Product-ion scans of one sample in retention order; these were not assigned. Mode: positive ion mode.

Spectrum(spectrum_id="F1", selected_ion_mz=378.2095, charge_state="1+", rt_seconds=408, peaks=[
    (59.050, 12),
    (76.922, 5),
    (262.227, 6),
    (333.154, 17),
    (335.167, 43),
    (335.203, 6),
    (336.693, 6),
    (337.105, 50),
    (337.183, 55),
    (355.194, 100)
])

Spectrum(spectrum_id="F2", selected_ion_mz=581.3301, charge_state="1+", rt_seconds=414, peaks=[
    (120.849, 7),
    (222.753, 6),
    (305.138, 13),
    (407.205, 13),
    (479.263, 13),
    (581.331, 100)
])

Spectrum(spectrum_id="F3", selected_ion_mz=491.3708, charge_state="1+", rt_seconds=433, peaks=[
    (56.081, 4),
    (62.991, 4),
    (120.033, 5),
    (224.926, 4),
    (233.115, 12),
    (234.119, 8),
    (235.131, 100),
    (250.210, 5),
    (266.960, 8),
    (392.984, 5),
    (491.371, 76)
])

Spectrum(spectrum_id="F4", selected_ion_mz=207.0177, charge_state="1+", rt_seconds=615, peaks=[
    (84.946, 1),
    (102.956, 1),
    (115.964, 100),
    (116.972, 5),
    (133.975, 43),
    (138.980, 2),
    (142.975, 2),
    (156.991, 7),
    (165.991, 8),
    (184.002, 16),
    (207.017, 1)
])

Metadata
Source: Homo sapiens
MS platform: Q Exactive
This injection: time: day 3; extract: methanol-water (4:1); treatment: bacteriophage therapy with antibiotics; method: C18 reverse phase, positive ESI, Q Exactive; material: saliva swab; clinical group: Staphylococcus aureus device infection
Study: Bacteriophage
